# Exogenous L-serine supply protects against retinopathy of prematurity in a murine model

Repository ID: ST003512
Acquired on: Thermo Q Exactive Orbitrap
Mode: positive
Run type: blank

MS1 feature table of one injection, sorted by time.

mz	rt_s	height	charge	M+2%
215.1569	1330	6.2e3	-	-
166.0857	1330	6.0e3	-	-
89.9403	1330	5.7e3	-	-
311.2611	1332	6.7e3	-	-
231.0463	1332	6.6e3	-	-
135.1012	1332	5.9e3	-	-
134.1172	1332	5.7e3	-	-
169.1329	1332	5.6e3	-	-
122.9694	1332	5.5e3	-	-
433.3299	1333	7.1e3	-	-
518.8111	1333	7.0e3	-	-
186.9174	1333	6.7e3	-	-
202.8911	1333	6.3e3	-	-
191.0727	1333	6.1e3	-	-
137.0454	1333	5.9e3	-	-
83.0859	1333	5.8e3	-	-
111.0805	1333	5.5e3	-	-
390.8303	1334	9.4e3	-	-
242.8775	1340	7.1e3	-	-
406.8042	1340	5.6e3	-	-
382.3150	1341	7.4e3	-	-
332.9515	1341	7.0e3	-	-
164.1357	1341	6.7e3	-	-
86.9090	1341	6.3e3	-	-
144.9498	1343	2.6e4	-	-
365.0472	1343	1.1e4	-	-
320.2420	1343	6.7e3	-	-
349.0732	1343	6.6e3	-	-
148.0963	1343	5.6e3	-	-
78.3575	1344	7.5e3	-	-
112.0757	1344	7.0e3	-	-
293.0621	1344	6.7e3	-	-
252.9961	1344	6.5e3	-	-
276.1067	1344	6.3e3	-	-
300.8400	1344	5.8e3	-	-
88.4583	1344	5.7e3	-	-
105.9535	1345	4.0e4	-	-
84.9116	1345	1.6e4	-	-
161.0955	1345	9.0e3	-	-
247.0211	1345	7.8e3	-	-
125.0901	1345	6.7e3	-	-
247.0421	1347	1.9e4	-	-
185.0680	1347	1.5e4	-	-
99.0919	1347	1.0e4	-	-
177.1082	1347	1.0e4	-	-
147.0800	1347	8.5e3	-	-
212.1636	1347	6.6e3	-	-
293.1151	1347	5.5e3	-	-
129.1020	1348	3.2e4	-	-
191.1018	1348	1.7e4	-	-
337.0320	1348	1.5e4	-	-
418.9776	1348	1.2e4	-	-
313.0136	1348	1.2e4	-	-
81.0703	1348	7.1e3	-	-
399.3456	1348	6.2e3	-	-
148.1093	1348	6.2e3	-	-
231.0682	1350	3.2e4	-	-
145.0130	1350	2.7e4	-	-
207.0498	1350	2.5e4	-	-
353.0060	1350	1.4e4	-	-
316.8578	1350	1.1e4	-	-
229.1425	1350	7.5e3	-	-
96.0114	1350	6.6e3	-	-
110.0601	1350	5.9e3	-	-
145.0140	1351	2.3e4	-	-
297.0397	1351	1.7e4	-	-
403.0038	1351	1.1e4	-	-
199.0900	1351	9.4e3	-	-
234.8685	1351	9.3e3	-	-
115.0865	1351	8.6e3	-	-
368.9800	1351	7.0e3	-	-
190.0499	1351	5.9e3	-	-
144.9506	1352	2.5e4	-	-
74.0856	1352	8.2e3	-	-
105.0448	1352	6.1e3	-	-
179.1060	1352	6.0e3	-	-
93.0405	1352	6.0e3	-	-
152.1065	1352	5.7e3	-	-
150.0544	1355	5.7e3	-	-
73.0653	1357	6.3e3	-	-
122.0079	1357	6.3e3	-	-
105.9535	1358	3.8e4	-	-
114.1025	1359	1.3e4	-	-
221.8685	1359	6.6e3	-	-
185.0802	1361	3.0e4	-	-
144.9495	1361	2.6e4	-	-
74.0852	1361	1.2e4	-	-
223.0820	1361	8.6e3	-	-
84.6762	1361	7.8e3	-	-
98.0603	1361	7.3e3	-	-
88.4586	1361	7.0e3	-	-
69.8929	1361	5.5e3	-	-
207.1083	1362	1.4e4	-	-
219.1078	1362	1.3e4	-	-
136.1023	1362	7.8e3	-	-
172.1690	1362	7.3e3	-	-
169.1330	1362	6.5e3	-	-
243.2057	1362	5.8e3	-	-
167.1030	1363	3.2e4	-	-
197.1001	1363	3.0e4	-	-
122.0842	1363	2.3e4	-	-
213.0739	1363	2.1e4	-	-
127.0976	1363	1.8e4	-	-
235.0557	1363	6.4e3	-	-
138.1050	1365	4.3e4	-	-
70.0656	1365	3.9e4	-	-
219.0818	1365	1.3e4	-	-
157.1078	1365	1.1e4	-	-
156.9612	1365	6.1e3	-	-
75.0760	1365	6.1e3	-	-
125.0959	1365	5.5e3	-	-
175.1612	1366	4.4e4	1	-
184.1295	1366	3.8e4	-	-
185.1731	1366	2.1e4	-	-
112.0869	1366	1.1e4	-	-
84.6750	1366	6.5e3	-	-
218.8947	1368	2.7e4	-	-
177.1253	1368	1.0e4	-	-
262.8991	1368	6.7e3	-	-
100.0245	1368	5.8e3	-	-
195.0869	1368	5.6e3	-	-
185.0817	1369	2.6e4	-	-
182.1646	1369	6.8e3	-	-
131.1005	1369	6.8e3	-	-
229.1160	1369	6.5e3	-	-
177.1185	1370	6.7e3	-	-
184.1801	1370	6.7e3	-	-
83.0859	1370	5.5e3	-	-
187.1305	1372	1.4e4	-	-
150.0544	1372	7.1e3	-	-
78.3577	1372	6.9e3	-	-
129.0543	1372	5.9e3	-	-
128.9266	1374	6.8e3	-	-
112.0756	1374	6.3e3	-	-
124.1118	1376	5.7e3	-	-
146.9474	1377	1.2e4	-	-
210.1957	1377	5.7e3	-	-
164.1276	1377	5.7e3	-	-
133.9961	1377	5.5e3	-	-
105.0448	1377	5.5e3	-	-
144.9501	1379	2.6e4	-	-
156.1014	1379	5.7e3	-	-
629.0442	1380	6.5e3	-	-
128.9268	1380	6.0e3	-	-
74.1087	1381	1.2e4	-	-
242.1044	1381	6.0e3	-	-
137.1069	1383	5.5e3	-	-
256.8912	1384	1.2e4	-	-
229.1426	1384	7.1e3	-	-
122.0078	1384	6.8e3	-	-
137.0454	1386	6.7e3	-	-
380.8568	1386	6.2e3	-	-
320.2418	1386	6.2e3	-	-
112.0951	1387	8.3e3	-	-
107.0856	1387	5.8e3	-	-
206.0240	1388	8.7e3	-	-
382.3150	1388	7.3e3	-	-
280.9275	1390	8.5e3	-	-
247.0211	1390	6.1e3	-	-
145.0129	1391	2.4e4	-	-
74.1084	1391	1.2e4	-	-
128.9798	1391	5.9e3	-	-
139.0498	1392	7.0e3	-	-
81.0703	1392	6.8e3	-	-
105.9535	1394	3.9e4	-	-
264.9537	1394	1.6e4	-	-
83.0860	1394	6.9e3	-	-
231.0650	1394	6.7e3	-	-
166.0857	1395	7.2e3	-	-
293.1152	1395	6.1e3	-	-
192.1587	1395	5.8e3	-	-
175.0767	1396	1.4e4	-	-
169.1330	1396	6.8e3	-	-
208.9377	1396	6.4e3	-	-
236.8981	1396	6.2e3	-	-
225.0412	1398	5.5e3	-	-
175.1613	1399	9.8e3	-	-
74.1087	1399	9.3e3	-	-
171.0991	1399	7.3e3	-	-
290.8667	1401	8.0e3	-	-
187.1435	1401	6.3e3	-	-
242.9064	1402	7.7e3	-	-
402.8976	1403	6.2e3	-	-
144.9501	1405	2.5e4	-	-
74.0852	1405	1.2e4	-	-
234.9094	1405	1.1e4	-	-
316.2834	1405	6.7e3	-	-
302.8800	1405	6.1e3	-	-
212.9614	1405	5.6e3	-	-
213.1259	1406	7.7e3	-	-
131.0893	1406	7.4e3	-	-
118.0318	1406	6.2e3	-	-
243.2058	1406	6.1e3	-	-
229.1539	1406	5.7e3	-	-
123.5941	1408	1.7e4	-	-
251.0310	1409	8.4e3	-	-
183.1097	1409	7.5e3	-	-
252.9962	1409	7.2e3	-	-
78.3574	1409	6.8e3	-	-
284.8657	1409	5.6e3	-	-
